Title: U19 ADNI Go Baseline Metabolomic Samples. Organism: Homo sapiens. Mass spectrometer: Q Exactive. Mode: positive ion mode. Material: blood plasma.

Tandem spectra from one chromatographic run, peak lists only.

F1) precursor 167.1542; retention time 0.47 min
(84.9602, 455)
(102.9706, 79)
(103.0546, 45)
(104.0578, 21)
(120.0810, 1000)
(120.9810, 43)
(121.0843, 718)
(122.0876, 28)
(128.0194, 24)
(131.0492, 26)
(132.0525, 24)
(143.9968, 23)
(167.1542, 86)

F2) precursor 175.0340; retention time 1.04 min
(55.9352, 175)
(71.0020, 42)
(75.0819, 44)
(81.0999, 44)
(88.9689, 125)
(90.9482, 87)
(96.8878, 54)
(97.0080, 188)
(105.9353, 47)
(106.9922, 539)
(107.9507, 122)
(109.9276, 40)
(114.9716, 50)
(123.1338, 47)
(123.9194, 59)
(125.0025, 1000)
(125.9608, 49)
(126.9555, 58)
(128.9508, 703)
(134.0023, 51)
(135.9452, 266)
(146.9612, 461)
(148.0184, 94)
(151.9373, 187)
(153.9561, 129)
(158.0027, 263)
(158.9613, 105)
(163.1412, 45)
(165.8162, 41)
(171.1062, 58)
(175.0341, 251)

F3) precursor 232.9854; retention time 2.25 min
(64.9513, 52)
(72.0815, 48)
(88.0219, 63)
(95.0498, 49)
(96.9222, 99)
(125.9359, 103)
(140.0782, 50)
(153.0285, 1000)
(164.9203, 148)
(165.8178, 54)
(185.9200, 51)
(232.9853, 928)

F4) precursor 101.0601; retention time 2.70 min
(55.0550, 43)
(56.9655, 381)
(57.0706, 50)
(58.0658, 135)
(59.0499, 1000)
(59.0611, 277)
(60.0451, 317)
(61.0403, 106)
(70.0133, 39)
(72.0814, 114)
(74.0970, 415)
(79.0184, 229)
(85.0289, 25)
(88.0236, 106)
(97.0079, 36)
(101.0600, 606)

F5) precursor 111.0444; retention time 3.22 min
(55.0186, 65)
(55.0550, 463)
(56.0502, 32)
(56.9656, 117)
(56.9946, 26)
(60.0451, 31)
(66.0129, 32)
(68.0502, 31)
(70.0658, 167)
(72.9378, 36)
(77.9993, 55)
(83.0236, 34)
(83.0497, 402)
(86.9732, 31)
(87.0045, 1000)
(88.0046, 113)
(88.0236, 139)
(88.9909, 36)
(89.0024, 37)
(96.0098, 80)
(97.0100, 93)
(98.0078, 34)
(100.0251, 42)
(105.0036, 69)
(106.0043, 47)
(107.0011, 46)
(109.0330, 34)
(111.0443, 68)

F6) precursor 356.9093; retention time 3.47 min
(61.9769, 45)
(80.9484, 65)
(82.9454, 53)
(90.9771, 1000)
(143.9905, 41)
(164.9207, 85)
(168.0416, 41)
(212.8383, 53)
(220.9345, 602)
(230.7494, 49)
(240.8768, 56)
(248.8287, 48)
(288.9221, 283)

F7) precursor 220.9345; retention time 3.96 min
(54.0626, 27)
(58.0659, 96)
(60.0148, 26)
(60.9879, 27)
(67.9080, 29)
(90.9771, 1000)
(93.0601, 34)
(97.1016, 37)
(111.9688, 55)
(119.0494, 93)
(137.9809, 28)
(142.9785, 33)
(163.0389, 47)
(164.9206, 86)
(165.0893, 33)
(178.1225, 102)
(206.1312, 32)

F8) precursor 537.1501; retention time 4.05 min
(55.0366, 51)
(80.9484, 133)
(90.9772, 151)
(102.1077, 61)
(128.9534, 126)
(142.9386, 211)
(146.9721, 56)
(164.9205, 1000)
(188.0311, 65)
(198.2071, 64)
(207.9062, 66)
(216.9214, 77)
(245.9069, 57)
(246.2225, 69)
(325.9969, 66)

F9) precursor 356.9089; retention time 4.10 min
(59.0712, 36)
(73.9281, 34)
(80.9484, 95)
(82.9455, 42)
(89.0212, 34)
(90.9771, 1000)
(164.9196, 36)
(220.9345, 616)
(288.9218, 319)

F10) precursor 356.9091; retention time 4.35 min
(80.9485, 64)
(90.9771, 1000)
(96.9222, 60)
(119.0275, 33)
(153.1436, 36)
(157.1013, 33)
(220.9344, 666)
(288.9216, 271)
(290.9525, 37)
(304.0199, 35)

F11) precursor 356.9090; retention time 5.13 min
(53.0605, 26)
(69.0196, 30)
(80.9485, 119)
(82.9454, 70)
(84.0813, 29)
(90.9771, 1000)
(97.9606, 27)
(119.9392, 31)
(130.0245, 35)
(130.8564, 33)
(184.8843, 31)
(208.9124, 41)
(220.9344, 398)
(221.9382, 56)
(245.0874, 33)
(272.1435, 34)
(282.7620, 39)
(287.1628, 40)
(288.9225, 195)
(309.2140, 32)

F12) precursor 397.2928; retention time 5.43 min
(64.9780, 110)
(74.9183, 67)
(80.9484, 280)
(82.9453, 95)
(90.9771, 333)
(125.8449, 76)
(129.0547, 113)
(133.0697, 68)
(166.1276, 75)
(191.2093, 70)
(194.9353, 112)
(330.9777, 73)
(334.9047, 75)
(364.6812, 85)
(379.3135, 200)
(397.2927, 1000)
